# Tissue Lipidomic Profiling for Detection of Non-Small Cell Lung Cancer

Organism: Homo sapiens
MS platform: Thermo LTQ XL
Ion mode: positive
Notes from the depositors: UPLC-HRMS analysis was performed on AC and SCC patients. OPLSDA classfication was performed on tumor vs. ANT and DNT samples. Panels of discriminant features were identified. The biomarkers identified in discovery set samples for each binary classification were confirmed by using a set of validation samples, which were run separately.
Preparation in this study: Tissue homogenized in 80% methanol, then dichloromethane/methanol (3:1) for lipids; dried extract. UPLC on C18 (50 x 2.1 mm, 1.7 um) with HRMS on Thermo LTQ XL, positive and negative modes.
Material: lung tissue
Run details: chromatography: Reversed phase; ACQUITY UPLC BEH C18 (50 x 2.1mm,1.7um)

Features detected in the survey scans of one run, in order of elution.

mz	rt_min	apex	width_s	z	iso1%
779.576	13.53	1.1e6	20	-	-
538.519	13.53	1.0e6	28	-	-
762.529	13.53	9.5e5	17	-	-
876.683	13.55	1.1e7	8	1	56
826.630	13.55	7.0e6	8	-	-
661.611	13.55	6.2e6	8	1	52
760.637	13.55	5.8e6	26	1	37
596.598	13.55	4.5e6	14	1	44
744.553	13.55	4.3e6	30	1	56
800.653	13.55	4.1e6	10	-	-
819.594	13.55	3.6e6	31	1	56
796.620	13.55	3.3e6	28	-	-
772.620	13.55	2.5e6	23	-	-
603.535	13.55	2.0e6	23	-	-
673.575	13.55	1.8e6	5	-	-
1154.813	13.55	1.5e6	6	-	-
508.546	13.55	1.1e6	12	-	-
646.581	13.55	1.1e6	14	-	-
361.274	13.55	9.6e5	21	-	-
842.718	13.57	9.1e6	9	1	29
898.652	13.57	8.2e6	8	1	69
774.637	13.57	5.5e6	14	1	52
768.554	13.57	5.2e6	30	-	-
896.636	13.57	2.5e6	6	-	-
816.576	13.57	1.3e6	28	-	-
859.725	13.59	1.1e7	10	1	56
826.669	13.59	4.5e6	13	-	-
850.668	13.59	4.4e6	12	1	61
830.662	13.59	2.0e6	7	-	-
804.647	13.59	1.3e6	5	-	-
789.547	13.59	1.1e6	22	-	-
634.586	13.59	8.6e5	8	-	-
786.657	13.60	3.2e6	8	-	-
512.198	13.60	1.5e6	15	-	-
801.064	13.60	1.4e6	8	-	-
960.735	13.60	1.2e6	8	-	-
114.066	13.60	9.9e5	28	-	-
608.597	13.62	1.0e7	12	1	55
640.623	13.62	3.6e6	10	1	58
200.418	13.62	2.5e6	9	-	-
200.669	13.62	1.2e6	9	-	-
279.159	13.62	7.7e5	12	-	-
590.587	13.64	6.3e6	12	1	54
690.244	13.64	2.1e6	9	-	-
366.139	13.64	1.4e6	7	-	-
648.592	13.64	1.1e6	7	1	58
660.628	13.66	5.9e6	12	1	29
204.087	13.66	1.1e6	12	-	-
274.274	13.66	8.7e5	13	-	-
829.683	13.68	7.9e6	12	1	36
823.666	13.68	6.6e6	12	1	54
857.710	13.68	6.5e6	10	1	54
635.644	13.68	2.0e6	7	1	48
739.629	13.68	1.9e6	25	-	-
719.577	13.68	1.9e6	28	-	-
722.605	13.68	1.4e6	24	-	-
612.556	13.68	1.4e6	24	-	-
752.639	13.68	1.3e6	21	-	-
709.645	13.68	1.1e6	17	-	-
894.621	13.68	7.9e5	10	-	-
720.589	13.70	6.3e6	26	1	49
785.654	13.70	6.0e6	13	-	-
844.607	13.70	5.9e6	28	-	-
818.591	13.70	5.7e6	29	-	-
656.596	13.70	2.8e6	9	-	-
669.597	13.70	1.9e6	7	-	-
792.671	13.70	1.9e6	10	-	-
780.633	13.70	1.8e6	15	1	67
797.624	13.70	1.8e6	12	-	-
360.150	13.70	1.6e6	15	-	-
797.589	13.70	1.3e6	21	-	-
721.645	13.70	1.2e6	26	-	-
293.211	13.70	1.1e6	13	-	-
522.597	13.70	9.1e5	20	-	-
723.512	13.70	8.7e5	8	-	-
369.351	13.72	8.2e6	26	-	-
614.572	13.72	6.2e6	7	1	36
579.534	13.72	5.7e6	7	1	32
786.684	13.72	4.8e6	6	-	-
696.592	13.72	3.6e6	10	1	64
313.274	13.72	2.2e6	9	-	-
779.659	13.72	1.6e6	13	-	-
918.694	13.72	1.5e6	8	-	-
636.556	13.72	1.5e6	17	-	-
625.632	13.72	1.3e6	6	-	-
604.538	13.72	1.3e6	17	-	-
787.730	13.72	1.3e6	8	-	-
716.619	13.72	1.1e6	12	-	-
318.300	13.72	1.0e6	22	-	-
813.049	13.72	9.5e5	13	-	-
794.683	13.72	8.1e5	9	-	-
645.542	13.74	1.1e7	7	1	41
732.588	13.74	9.7e6	7	1	46
746.605	13.74	9.0e6	28	1	46
680.480	13.74	8.1e6	12	1	50
341.305	13.74	8.1e6	8	1	22
339.289	13.74	6.6e6	8	1	21
619.527	13.74	5.6e6	6	1	37
738.623	13.74	4.1e6	17	-	-
664.622	13.74	3.5e6	10	1	50
809.654	13.74	3.2e6	10	-	-
661.516	13.74	3.1e6	7	1	38
728.558	13.74	2.9e6	26	-	-
623.561	13.74	2.3e6	8	-	-
631.566	13.74	2.0e6	16	-	-
812.542	13.74	2.0e6	26	-	-
566.551	13.74	1.6e6	10	-	-
773.622	13.74	1.1e6	26	-	-
598.577	13.74	9.5e5	9	-	-
867.664	13.74	8.1e5	8	-	-
723.660	13.74	7.9e5	5	-	-
759.637	13.76	1.1e7	28	-	-
666.603	13.76	8.5e6	7	1	50
764.640	13.76	5.7e6	13	1	66
384.347	13.76	5.2e6	14	1	31
122.081	13.76	3.8e6	13	-	-
838.632	13.76	3.3e6	24	1	59
429.373	13.76	2.4e6	10	1	45
930.774	13.76	2.3e6	8	1	64
704.666	13.76	2.2e6	28	-	-
904.758	13.76	1.7e6	8	1	86
548.540	13.76	1.6e6	9	-	-
720.553	13.76	1.5e6	30	-	-
840.574	13.76	1.4e6	25	-	-
118.086	13.76	1.4e6	30	-	-
126.309	13.76	1.3e6	6	-	-
406.329	13.76	1.2e6	9	-	-
296.258	13.76	1.0e6	20	-	-
126.421	13.76	9.3e5	5	-	-
123.055	13.76	8.3e5	18	-	-
606.618	13.78	9.9e6	6	1	51
103.112	13.78	9.0e6	31	-	-
702.543	13.78	6.3e6	26	1	47
633.637	13.78	6.0e6	5	1	27
881.717	13.78	4.2e6	7	-	-
780.669	13.78	3.9e6	6	-	-
1118.793	13.78	3.2e6	14	1	101
684.649	13.78	2.9e6	8	-	-
721.506	13.78	2.8e6	10	1	46
580.602	13.78	2.4e6	5	-	-
778.574	13.78	2.1e6	28	-	-
367.336	13.78	1.5e6	8	-	-
452.322	13.78	1.4e6	25	-	-
736.608	13.78	1.4e6	12	1	63
667.527	13.78	1.0e6	6	-	-
703.573	13.78	1.0e6	21	-	-
830.714	13.80	1.0e7	6	-	-
860.636	13.80	9.1e6	6	1	44
810.635	13.80	8.8e6	7	1	29
920.709	13.80	7.6e6	6	1	63
902.743	13.80	1.1e6	6	-	-
158.117	13.80	1.1e6	8	-	-
805.706	13.82	6.8e6	5	-	-
760.614	13.82	3.1e6	8	1	37
864.699	13.82	2.3e6	5	-	-
838.558	13.82	1.1e6	8	-	-
651.638	13.84	1.0e7	11	-	-
264.268	13.84	6.9e6	17	-	-
894.692	13.84	5.5e6	9	1	70
612.607	13.84	5.2e6	11	1	39
125.000	13.85	9.3e6	13	-	-
867.731	13.85	2.1e6	9	1	70
203.922	13.87	8.8e6	13	2	13
974.749	13.87	8.0e6	9	1	58
159.042	13.89	5.1e6	11	-	-
204.173	13.89	3.5e6	13	-	-
204.050	13.89	1.2e6	10	-	-
656.633	13.91	8.3e6	13	1	51
185.057	13.91	4.7e6	15	-	-
816.055	13.91	2.0e6	8	-	-
873.751	13.93	1.8e6	17	-	-
866.699	13.93	1.8e6	9	-	-
226.120	13.93	1.8e6	17	-	-
896.709	13.95	5.7e6	17	1	59
586.591	13.95	2.3e6	9	-	-
739.625	13.95	1.8e6	10	-	-
1138.813	13.95	1.2e6	13	-	-
871.697	13.97	8.5e6	8	-	-
773.651	13.97	3.8e6	8	1	36
654.638	13.97	2.1e6	10	-	-
800.617	13.97	1.5e6	10	-	-
772.621	13.97	1.2e6	16	-	-
852.645	13.99	5.8e6	10	-	-
900.666	13.99	3.8e6	12	1	54
791.690	13.99	1.7e6	15	-	-
684.649	13.99	1.5e6	5	-	-
810.599	13.99	1.1e6	23	-	-
720.554	13.99	1.1e6	22	-	-
706.682	14.01	6.7e6	23	1	54
854.660	14.01	6.3e6	9	1	64
853.653	14.01	5.2e6	12	-	-
790.622	14.01	4.5e6	19	1	32
760.643	14.01	4.1e6	15	1	57
746.604	14.01	3.2e6	12	-	-
799.668	14.01	2.6e6	23	-	-
482.953	14.01	2.4e6	7	2	93
776.653	14.01	1.7e6	13	-	-
731.578	14.01	1.6e6	25	-	-
262.253	14.01	1.3e6	12	-	-
662.616	14.01	1.0e6	16	-	-
828.686	14.03	5.3e6	9	-	-
764.640	14.03	4.9e6	12	-	-
680.666	14.03	2.9e6	24	-	-
896.635	14.03	1.6e6	16	1	75
905.717	14.03	1.6e6	9	-	-
722.509	14.03	1.3e6	24	-	-
766.653	14.03	1.3e6	25	-	-
744.588	14.03	8.6e5	6	-	-
721.592	14.03	8.4e5	14	-	-
608.597	14.03	8.1e5	8	-	-
844.732	14.05	9.5e6	10	1	30
689.644	14.05	3.1e6	9	1	70
672.580	14.05	2.4e6	8	-	-
858.692	14.05	1.5e6	8	-	-
849.634	14.05	1.0e6	16	-	-
102.092	14.07	5.4e6	57	-	-
906.258	14.07	4.7e6	8	-	-
907.259	14.07	4.6e6	8	1	77
785.652	14.07	3.7e6	19	1	49
747.606	14.07	1.2e6	21	-	-
796.583	14.07	1.1e6	10	-	-
840.702	14.08	4.0e6	22	-	-
647.576	14.08	2.7e6	9	1	51
819.593	14.08	1.6e6	17	-	-
853.686	14.08	1.4e6	10	-	-
303.232	14.08	1.3e6	22	-	-
728.558	14.08	1.3e6	20	-	-
754.569	14.08	1.2e6	43	-	-
778.574	14.08	9.3e5	7	-	-
772.585	14.08	8.8e5	6	-	-
367.336	14.10	8.2e6	17	1	26
906.731	14.10	7.6e6	8	1	68
671.577	14.10	2.8e6	16	-	-
778.654	14.10	2.4e6	15	1	41
855.734	14.10	2.1e6	14	-	-
703.546	14.10	1.5e6	13	-	-
752.638	14.10	1.4e6	20	1	48
179.143	14.10	1.2e6	15	-	-
338.277	14.10	7.7e5	8	-	-
663.571	14.12	1.0e7	12	1	43
295.227	14.12	9.8e6	12	1	26
103.112	14.12	8.7e6	5	-	-
277.216	14.12	7.3e6	12	1	29
861.741	14.12	4.4e6	9	1	54
721.622	14.12	2.8e6	6	1	40
337.274	14.12	2.0e6	14	-	-
536.576	14.12	1.5e6	19	1	56
928.758	14.12	1.4e6	17	-	-
749.625	14.12	1.4e6	21	-	-
851.698	14.14	4.3e6	10	-	-
600.608	14.14	1.7e6	10	1	51
826.666	14.14	1.0e6	8	-	-
706.614	14.14	1.0e6	9	-	-
694.682	14.16	6.5e6	9	1	45
747.572	14.16	4.1e6	23	-	-
906.774	14.16	2.8e6	12	1	62
674.584	14.16	2.5e6	8	1	47
904.758	14.16	1.6e6	13	-	-
884.708	14.16	1.3e6	10	-	-
862.671	14.16	1.2e6	13	-	-
720.698	14.16	1.1e6	10	-	-
932.790	14.18	3.7e6	13	1	59
859.727	14.18	3.5e6	12	1	66
647.616	14.18	3.4e6	27	-	-
748.619	14.18	3.0e6	24	-	-
800.671	14.18	1.3e6	12	-	-
709.612	14.18	1.0e6	13	-	-
929.760	14.18	7.9e5	5	-	-
200.164	14.18	7.8e5	5	-	-
786.634	14.20	1.1e7	9	-	-
666.639	14.20	4.9e6	8	1	44
607.566	14.20	4.0e6	7	1	34
642.603	14.20	3.6e6	8	1	41
1164.833	14.20	1.7e6	5	1	63
684.626	14.20	1.7e6	12	-	-
594.582	14.20	1.5e6	31	-	-
781.592	14.20	1.5e6	22	-	-
690.580	14.20	1.5e6	7	-	-
898.652	14.20	1.1e6	23	-	-
721.555	14.20	9.0e5	17	-	-
648.685	14.20	8.4e5	7	-	-
647.556	14.22	3.2e6	7	-	-
760.620	14.22	3.2e6	7	1	45
930.774	14.22	2.5e6	20	-	-
668.619	14.22	2.0e6	7	-	-
694.636	14.22	1.7e6	12	1	48
792.670	14.22	1.5e6	22	-	-
692.663	14.22	1.2e6	21	-	-
884.853	14.22	1.2e6	6	-	-
814.559	14.22	1.2e6	30	-	-
788.543	14.22	1.2e6	21	1	48
598.577	14.22	9.2e5	15	-	-
649.465	14.22	7.6e5	38	-	-
644.595	14.24	4.7e6	12	1	42
836.652	14.24	4.1e6	8	-	-
686.584	14.24	3.1e6	13	-	-
978.751	14.24	2.2e6	5	1	47
879.743	14.24	1.7e6	13	-	-
621.601	14.24	1.3e6	16	-	-
687.568	14.24	1.3e6	8	-	-
853.727	14.24	1.2e6	10	-	-
319.227	14.24	1.2e6	21	-	-
808.701	14.24	9.6e5	6	-	-
893.720	14.24	9.1e5	9	-	-
645.544	14.24	8.6e5	16	-	-
756.589	14.24	8.3e5	15	-	-
826.712	14.26	3.0e6	8	-	-
888.669	14.26	2.8e6	7	1	46
806.553	14.26	1.6e6	20	1	66
720.650	14.26	1.3e6	6	1	67
681.668	14.26	1.3e6	21	-	-
948.741	14.26	1.1e6	10	1	77
661.664	14.26	1.1e6	15	-	-
919.734	14.26	1.1e6	7	-	-
384.334	14.26	1.1e6	19	-	-
660.570	14.26	9.1e5	14	-	-
608.634	14.28	7.2e6	7	1	43
931.777	14.28	1.6e6	16	-	-
576.572	14.28	1.5e6	20	-	-
665.660	14.28	1.3e6	13	-	-
340.348	14.28	1.1e6	15	-	-
769.703	14.28	1.1e6	17	-	-
922.725	14.30	7.7e6	6	1	60
795.629	14.30	5.1e6	6	1	47
835.667	14.30	2.9e6	19	-	-
912.765	14.30	2.8e6	15	1	68
406.329	14.30	2.5e6	14	1	36
986.755	14.30	2.0e6	7	1	76
833.738	14.30	1.3e6	5	-	-
868.675	14.30	1.1e6	9	-	-
668.595	14.30	1.1e6	15	-	-
698.642	14.32	7.2e6	5	1	58
869.749	14.32	6.0e6	7	1	58
122.081	14.32	5.7e6	21	-	-
639.648	14.32	4.4e6	6	-	-
734.713	14.32	3.8e6	6	-	-
1052.787	14.32	1.1e6	16	-	-
167.013	14.32	1.1e6	22	-	-
186.044	14.32	1.0e6	116	-	-
865.713	14.34	4.7e6	7	1	63
886.750	14.34	2.3e6	14	1	63
954.752	14.34	2.2e6	6	1	63
846.292	14.34	1.9e6	14	1	86
1002.776	14.34	1.9e6	13	1	59
365.320	14.34	1.8e6	7	-	-
682.670	14.34	1.4e6	16	-	-
840.574	14.34	1.4e6	37	-	-
905.761	14.34	9.3e5	16	-	-
549.488	14.34	8.2e5	10	-	-
925.742	14.36	1.4e6	7	-	-
102.092	14.37	6.3e6	15	-	-
651.591	14.37	3.4e6	9	-	-
740.521	14.37	2.6e6	8	-	-
650.188	14.37	2.5e6	10	-	-
736.644	14.37	1.8e6	7	1	61
162.909	14.37	1.6e6	8	-	-
576.507	14.37	1.2e6	8	-	-
702.674	14.37	1.2e6	7	-	-
793.568	14.37	8.5e5	24	-	-
856.677	14.39	5.1e6	8	1	56
162.659	14.39	3.8e6	8	-	-
735.735	14.39	2.5e6	10	-	-
651.694	14.39	2.3e6	8	-	-
762.660	14.39	2.3e6	12	1	57
1029.791	14.39	2.0e6	9	-	-
651.088	14.39	1.8e6	8	-	-
158.156	14.39	1.8e6	7	-	-
628.374	14.39	1.5e6	23	1	50
651.575	14.39	1.3e6	8	-	-
291.217	14.39	8.1e5	19	-	-
158.407	14.39	8.1e5	8	-	-
103.112	14.41	1.0e7	6	-	-
700.599	14.41	2.9e6	37	-	-
980.277	14.41	1.8e6	8	-	-
724.525	14.41	1.4e6	12	-	-
1078.803	14.41	9.7e5	20	-	-
575.503	14.43	2.2e6	13	-	-
601.519	14.43	1.7e6	18	1	61
982.277	14.43	1.6e6	8	1	53
723.733	14.43	9.6e5	10	-	-
771.718	14.45	5.1e6	18	1	59
1054.804	14.45	2.1e6	10	1	78
939.788	14.45	1.8e6	8	-	-
712.681	14.45	9.5e5	8	-	-
1048.191	14.45	9.1e5	14	-	-
690.647	14.45	8.3e5	15	-	-
840.731	14.47	4.9e6	7	-	-
902.683	14.47	4.6e6	12	1	55
988.772	14.47	3.8e6	12	1	59
908.746	14.47	1.6e6	13	1	62
812.542	14.47	1.2e6	51	-	-
1031.787	14.47	8.6e5	5	-	-
1055.966	14.47	8.4e5	19	1	76
817.577	14.47	7.9e5	12	-	-
622.649	14.49	2.7e6	6	1	34
822.718	14.49	1.6e6	7	1	52
607.561	14.49	8.7e5	24	-	-
862.711	14.49	8.1e5	5	-	-
791.562	14.51	1.1e7	53	-	-
679.679	14.51	3.4e6	8	-	-
